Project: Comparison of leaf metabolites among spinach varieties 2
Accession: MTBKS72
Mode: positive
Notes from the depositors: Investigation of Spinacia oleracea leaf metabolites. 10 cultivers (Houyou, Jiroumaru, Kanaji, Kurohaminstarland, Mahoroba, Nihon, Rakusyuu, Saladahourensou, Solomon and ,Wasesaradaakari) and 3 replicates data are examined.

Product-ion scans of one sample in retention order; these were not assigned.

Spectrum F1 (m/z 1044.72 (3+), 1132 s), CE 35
#m/e;norm. int.
971.01;21
983.82;27
987.47;22
989.85;67
1004.13;26
1010.14;40
1013.12;62
1019.18;100
1026.33;23
1027.14;22
1029.35;71
1371.39;27
1446.63;22
1484.17;28

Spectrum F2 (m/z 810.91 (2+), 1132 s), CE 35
#m/e;norm. int.
666.02;17
680.05;82
722.51;17
736.37;100
737.03;87
787.91;22
788.66;12
793.28;11
994.45;8
1065.52;14
1164.58;31
1165.54;16
1221.59;11
1222.62;7

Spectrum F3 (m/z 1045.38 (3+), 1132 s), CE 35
#m/e;norm. int.
984.37;25
990.62;66
996.49;26
1004.72;30
1007.91;25
1010.32;27
1013.72;47
1019.79;100
1020.65;21
1023.82;39
1027.21;29
1029.65;52
1030.29;25
1484.81;42

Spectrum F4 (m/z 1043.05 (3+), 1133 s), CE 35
#m/e;norm. int.
957.84;35
983.56;42
988.98;58
1006.49;34
1008.84;53
1009.58;49
1012.07;32
1012.92;72
1018.10;66
1018.89;100
1028.15;89
1028.91;46
1428.29;48
1483.23;36

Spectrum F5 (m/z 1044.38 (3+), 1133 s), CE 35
#m/e;norm. int.
987.12;31
989.66;38
996.15;28
1006.23;24
1009.50;67
1012.84;69
1018.81;76
1019.68;29
1028.82;100
1428.63;30
1429.53;22
1452.53;25
1483.49;22
1484.76;20

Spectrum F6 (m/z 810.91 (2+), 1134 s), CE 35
#m/e;norm. int.
666.06;16
680.04;81
680.93;9
722.67;23
736.33;100
737.02;78
788.13;24
793.14;12
801.79;8
994.49;7
1065.45;12
1164.48;26
1165.47;17
1221.58;9

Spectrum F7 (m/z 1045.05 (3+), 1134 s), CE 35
#m/e;norm. int.
965.09;24
988.23;21
990.24;63
1007.44;39
1010.11;52
1013.46;65
1018.86;25
1019.58;100
1020.38;23
1029.49;81
1429.63;53
1481.78;21
1484.33;28
1485.15;20

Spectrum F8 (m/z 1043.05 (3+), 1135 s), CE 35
#m/e;norm. int.
964.31;41
986.36;46
988.83;41
989.57;79
1008.82;55
1012.35;87
1017.76;46
1018.46;100
1019.16;48
1028.03;69
1028.88;42
1370.15;58
1452.02;37
1482.96;46

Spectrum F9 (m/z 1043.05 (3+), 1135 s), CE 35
#m/e;norm. int.
957.57;22
982.85;28
986.66;26
988.93;49
1008.58;30
1012.27;44
1014.31;24
1018.15;100
1022.15;24
1027.57;36
1028.25;39
1369.80;27
1427.32;27
1451.95;22

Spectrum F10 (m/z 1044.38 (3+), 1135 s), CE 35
#m/e;norm. int.
987.82;27
989.49;68
1003.30;26
1009.34;45
1010.10;31
1013.20;58
1018.28;41
1018.91;92
1022.78;39
1028.25;26
1028.94;100
1428.16;26
1428.76;30
1483.69;41

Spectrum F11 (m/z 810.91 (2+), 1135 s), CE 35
#m/e;norm. int.
665.79;10
666.58;12
680.05;91
680.93;10
722.65;26
736.29;100
737.10;92
788.11;35
793.45;16
801.56;10
1065.57;14
1164.48;30
1165.60;17
1221.53;12

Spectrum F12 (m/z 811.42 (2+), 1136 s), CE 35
#m/e;norm. int.
666.12;11
680.08;40
680.94;7
722.71;12
728.03;7
736.65;100
737.51;14
787.86;10
788.55;16
793.15;7
802.01;7
1065.47;7
1164.55;14
1165.56;9

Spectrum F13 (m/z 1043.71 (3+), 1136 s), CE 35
#m/e;norm. int.
964.01;29
983.51;33
989.12;58
1008.78;41
1009.49;31
1012.97;50
1018.18;66
1018.87;66
1022.84;49
1028.21;100
1370.31;29
1452.17;31
1482.84;48
1483.63;34

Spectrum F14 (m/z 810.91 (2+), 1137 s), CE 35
#m/e;norm. int.
666.12;26
680.14;97
680.98;9
722.70;27
736.33;100
736.97;96
787.87;26
788.49;14
793.19;13
994.53;9
1065.55;12
1164.52;27
1165.59;17
1221.63;14

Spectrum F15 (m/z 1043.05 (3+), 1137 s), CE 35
#m/e;norm. int.
961.75;23
980.67;20
983.22;21
988.91;45
1006.09;27
1008.86;41
1012.23;48
1012.88;19
1014.12;23
1018.17;100
1027.99;69
1428.08;21
1445.18;19
1482.64;24

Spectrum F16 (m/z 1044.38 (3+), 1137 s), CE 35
#m/e;norm. int.
983.64;32
989.22;50
989.90;38
1009.57;55
1012.75;66
1013.70;28
1018.71;100
1022.71;29
1026.02;25
1028.24;38
1029.01;64
1428.68;33
1446.25;26
1483.71;43

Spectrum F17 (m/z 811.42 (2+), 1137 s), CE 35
#m/e;norm. int.
666.54;8
680.13;44
680.96;9
722.63;12
727.69;5
736.68;100
737.57;21
788.30;18
789.12;6
793.54;9
801.73;5
1065.58;6
1164.60;13
1165.61;13

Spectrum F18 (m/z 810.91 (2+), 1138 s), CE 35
#m/e;norm. int.
666.18;12
680.13;56
722.63;14
727.80;6
736.57;100
737.44;8
788.15;18
793.12;6
994.44;5
1065.42;7
1066.45;4
1164.57;18
1165.55;9
1221.60;7

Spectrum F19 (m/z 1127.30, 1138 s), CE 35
#m/e;norm. int.
326.48;2
899.83;2
901.72;2
951.65;2
994.50;7
997.88;4
1012.40;2
1066.61;2
1067.90;23
1068.65;100
1069.63;10
1098.75;6
1108.75;31
1109.69;7

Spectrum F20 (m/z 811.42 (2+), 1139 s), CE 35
#m/e;norm. int.
666.13;14
679.86;23
680.54;46
722.70;11
723.54;6
736.33;52
737.06;100
788.26;24
789.05;7
793.15;8
1066.44;6
1164.56;18
1165.57;14
1221.53;6

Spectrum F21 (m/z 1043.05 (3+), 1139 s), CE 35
#m/e;norm. int.
987.10;34
989.24;69
1006.95;36
1009.25;38
1012.45;77
1013.14;28
1018.19;100
1018.80;90
1027.89;50
1028.65;81
1370.68;31
1427.67;30
1482.78;49
1483.65;47

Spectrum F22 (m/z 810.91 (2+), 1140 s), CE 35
#m/e;norm. int.
308.24;4
666.12;14
679.84;28
680.53;19
722.63;9
727.62;4
736.58;100
737.49;9
788.11;21
793.16;9
1065.48;6
1164.51;17
1165.57;10
1221.55;6

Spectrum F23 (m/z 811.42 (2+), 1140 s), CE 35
#m/e;norm. int.
666.15;14
680.12;50
681.10;8
723.10;9
736.63;100
737.54;17
787.92;7
788.59;13
793.19;7
801.79;7
1065.46;7
1164.53;15
1165.59;11
1221.53;7

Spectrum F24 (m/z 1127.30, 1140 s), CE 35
#m/e;norm. int.
864.53;3
906.88;5
996.97;3
998.70;3
1040.57;4
1051.58;5
1064.75;4
1067.87;26
1068.71;100
1069.66;15
1089.45;4
1099.63;3
1108.68;26
1109.67;8

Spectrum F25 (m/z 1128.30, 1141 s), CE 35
#m/e;norm. int.
640.29;9
688.16;9
848.27;17
883.57;14
935.49;20
965.69;7
1039.69;41
1067.75;11
1068.61;26
1069.70;100
1070.50;30
1099.44;16
1109.66;44
1110.51;10

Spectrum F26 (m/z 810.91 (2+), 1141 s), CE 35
#m/e;norm. int.
665.84;13
666.54;12
680.05;83
680.91;10
722.63;24
736.40;100
737.01;89
788.15;33
793.25;13
801.69;12
1065.52;10
1164.55;31
1165.53;14
1221.67;11

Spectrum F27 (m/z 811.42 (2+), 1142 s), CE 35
#m/e;norm. int.
666.18;13
680.16;53
681.02;12
722.73;10
736.74;100
737.56;23
788.18;16
788.95;6
793.24;6
794.02;7
802.12;6
1066.57;6
1164.56;11
1165.58;16

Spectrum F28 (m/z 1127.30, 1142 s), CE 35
#m/e;norm. int.
541.41;2
687.58;2
693.71;2
865.58;4
884.22;2
901.67;2
983.87;2
996.70;3
997.76;9
1067.04;10
1068.60;100
1069.61;15
1108.57;34
1109.22;3

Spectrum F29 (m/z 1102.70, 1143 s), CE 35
#m/e;norm. int.
339.32;7
485.33;15
486.33;15
607.21;7
608.36;7
647.35;21
648.31;23
665.27;71
666.26;100
892.35;14
893.39;7
1043.62;6
1044.47;22
1084.68;40

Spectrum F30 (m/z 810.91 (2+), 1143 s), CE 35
#m/e;norm. int.
666.05;14
679.85;25
680.54;27
722.42;8
723.09;9
736.55;100
737.49;9
788.09;17
793.14;7
1065.46;9
1164.60;17
1165.64;8
1221.58;7
1222.50;5

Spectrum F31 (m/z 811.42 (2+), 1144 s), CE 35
#m/e;norm. int.
666.28;13
680.21;41
680.90;18
722.76;11
736.36;21
737.03;100
737.93;9
788.37;21
793.87;7
1066.50;6
1164.57;9
1165.57;17
1166.59;6
1222.56;8

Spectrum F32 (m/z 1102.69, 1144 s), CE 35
#m/e;norm. int.
339.15;6
485.31;24
486.35;28
607.50;10
608.48;8
647.34;22
648.34;31
665.27;95
666.40;100
892.44;12
971.40;7
1044.44;22
1083.74;13
1084.64;42

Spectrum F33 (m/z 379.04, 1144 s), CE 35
#m/e;norm. int.
310.02;28
311.00;100

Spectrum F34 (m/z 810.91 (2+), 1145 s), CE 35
#m/e;norm. int.
666.12;21
680.08;82
722.59;24
736.36;100
737.04;94
788.08;31
793.69;14
994.47;8
1065.53;13
1066.54;8
1164.52;26
1165.50;18
1221.58;13
1222.63;9

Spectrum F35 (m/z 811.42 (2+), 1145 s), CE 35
#m/e;norm. int.
666.20;15
680.28;52
681.11;11
723.00;13
736.52;49
737.16;100
788.33;16
788.96;10
793.66;12
1066.54;9
1164.57;12
1165.51;22
1166.54;7
1222.58;8

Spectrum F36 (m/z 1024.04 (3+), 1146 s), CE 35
#m/e;norm. int.
964.17;61
967.57;57
969.80;64
970.57;54
976.88;42
993.86;44
1003.52;48
1008.89;100
1009.74;76
1341.72;58
1398.99;49
1423.19;43
1454.28;92
1455.19;63

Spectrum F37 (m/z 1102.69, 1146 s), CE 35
#m/e;norm. int.
391.24;8
485.35;20
486.29;20
607.29;8
608.31;8
647.29;32
648.35;37
665.25;100
666.33;89
892.38;13
893.31;12
1044.56;31
1083.68;13
1084.55;54

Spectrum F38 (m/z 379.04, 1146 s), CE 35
#m/e;norm. int.
310.01;30
310.99;100

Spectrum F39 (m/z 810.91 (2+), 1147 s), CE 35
#m/e;norm. int.
666.04;22
680.06;86
680.88;8
722.72;24
727.68;8
736.34;100
737.07;81
788.14;31
793.07;8
1065.50;16
1164.53;33
1165.55;16
1221.51;9
1222.53;6

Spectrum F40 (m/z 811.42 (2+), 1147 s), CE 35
#m/e;norm. int.
666.41;10
680.26;37
680.96;13
722.85;11
723.50;5
736.92;100
788.37;16
793.74;6
802.07;6
1066.49;5
1164.55;6
1165.57;15
1166.51;6
1222.66;7

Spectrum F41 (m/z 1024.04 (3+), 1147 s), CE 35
#m/e;norm. int.
964.54;42
970.07;100
970.72;46
976.29;49
993.31;61
999.18;85
1006.62;59
1008.96;64
1009.63;99
1342.26;77
1399.18;51
1446.00;47
1454.24;79
1455.32;78

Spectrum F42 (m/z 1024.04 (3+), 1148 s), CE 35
#m/e;norm. int.
969.88;100
990.29;21
993.24;21
995.28;19
999.05;43
1003.26;35
1008.57;20
1009.18;68
1341.70;53
1398.89;21
1399.63;21
1445.72;24
1451.88;26
1454.30;57

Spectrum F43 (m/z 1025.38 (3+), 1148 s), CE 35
#m/e;norm. int.
964.30;26
968.56;27
970.59;67
995.76;29
999.99;32
1003.47;29
1009.68;100
1012.77;29
1342.28;30
1423.77;32
1446.20;34
1452.23;25
1454.86;43
1455.58;28

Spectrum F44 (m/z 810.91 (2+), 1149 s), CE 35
#m/e;norm. int.
666.09;19
680.11;83
680.97;8
722.63;21
727.87;6
736.29;100
737.03;90
788.11;24
793.51;16
1065.48;11
1164.50;28
1165.69;19
1221.58;13
1222.71;8

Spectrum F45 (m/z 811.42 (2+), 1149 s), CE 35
#m/e;norm. int.
666.17;11
679.86;20
680.55;48
722.79;13
728.04;10
736.31;38
737.05;100
737.92;8
788.17;17
788.93;9
793.38;8
794.23;7
1164.60;14
1165.62;18

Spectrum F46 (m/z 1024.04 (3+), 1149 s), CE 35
#m/e;norm. int.
948.64;22
963.97;20
970.06;79
976.34;18
993.28;18
999.18;35
1002.95;18
1006.59;26
1009.33;100
1342.03;27
1399.76;23
1423.80;18
1451.70;18
1454.39;59

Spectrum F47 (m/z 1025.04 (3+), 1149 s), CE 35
#m/e;norm. int.
946.28;23
949.28;21
964.55;36
968.14;27
970.22;63
970.95;33
999.35;26
1007.04;30
1009.61;100
1012.79;24
1341.85;23
1399.81;41
1454.61;47
1455.53;24

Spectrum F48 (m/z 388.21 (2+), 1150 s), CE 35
#m/e;norm. int.
217.10;13
274.28;4
306.69;3
314.70;13
315.38;5
328.83;40
337.91;4
357.19;12
364.17;3
365.20;4
379.37;100
442.25;7
559.29;8
630.34;9

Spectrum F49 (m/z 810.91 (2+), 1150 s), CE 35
#m/e;norm. int.
665.91;9
666.65;8
679.85;39
680.49;35
722.60;17
736.44;100
737.07;46
788.12;25
793.25;11
801.71;7
1065.49;10
1164.52;22
1165.51;15
1221.60;8

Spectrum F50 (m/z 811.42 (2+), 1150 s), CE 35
#m/e;norm. int.
666.60;13
679.84;12
680.51;47
722.83;10
728.08;9
736.78;100
737.58;45
788.40;22
789.08;6
793.69;9
1066.52;7
1164.57;9
1165.59;19
1222.57;8

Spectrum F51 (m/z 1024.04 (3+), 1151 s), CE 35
#m/e;norm. int.
940.97;28
946.57;31
964.11;47
967.56;38
969.97;100
999.58;27
1003.31;39
1008.76;27
1009.37;70
1341.75;36
1399.75;49
1423.64;24
1454.00;29
1454.77;70

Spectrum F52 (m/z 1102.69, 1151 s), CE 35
#m/e;norm. int.
485.34;24
486.31;19
607.43;10
647.26;33
648.28;27
665.25;84
666.29;100
892.48;13
893.47;10
971.30;8
1044.44;25
1074.52;8
1083.93;12
1084.65;37

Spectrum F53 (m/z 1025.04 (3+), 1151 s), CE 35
#m/e;norm. int.
947.15;26
958.21;29
962.18;32
968.17;34
970.21;39
970.95;27
999.34;24
1009.50;100
1012.70;26
1342.11;28
1399.71;45
1446.47;26
1454.76;58
1455.56;33

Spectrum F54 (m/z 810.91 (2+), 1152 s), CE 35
#m/e;norm. int.
665.90;7
666.52;7
680.12;49
681.14;5
722.72;14
736.61;100
737.46;8
788.09;18
793.20;8
1065.48;7
1066.61;4
1164.52;14
1165.66;9
1221.61;4

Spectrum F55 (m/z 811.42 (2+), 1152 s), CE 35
#m/e;norm. int.
666.26;13
679.76;12
680.48;47
723.18;8
728.04;7
736.78;100
737.56;26
788.36;20
793.71;9
1066.53;6
1164.59;8
1165.59;18
1166.57;6
1222.66;8

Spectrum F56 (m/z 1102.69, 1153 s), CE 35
#m/e;norm. int.
485.31;21
486.31;22
607.27;11
608.43;6
647.34;31
648.44;32
665.25;87
666.38;100
892.37;10
989.51;7
1043.43;10
1044.37;28
1084.13;18
1084.76;33

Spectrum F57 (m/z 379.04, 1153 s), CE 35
#m/e;norm. int.
310.11;38
311.06;100

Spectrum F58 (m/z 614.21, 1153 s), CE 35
#m/e;norm. int.
399.39;21
400.63;32
458.39;21
540.18;36
541.36;20
555.96;26
567.14;33
582.47;27
583.25;20
587.78;19
590.88;37
595.57;34
596.33;100
604.99;39

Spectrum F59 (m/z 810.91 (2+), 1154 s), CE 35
#m/e;norm. int.
666.14;18
680.09;75
680.98;5
722.68;19
727.95;9
736.39;100
737.02;70
788.22;27
793.22;10
1065.51;12
1164.52;29
1165.54;11
1221.48;13
1222.61;7

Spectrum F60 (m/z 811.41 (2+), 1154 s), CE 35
#m/e;norm. int.
666.17;20
680.21;71
681.02;22
722.80;15
736.50;78
737.15;100
788.22;32
788.98;13
793.32;9
794.05;12
1066.54;10
1164.59;21
1165.57;24
1222.60;8
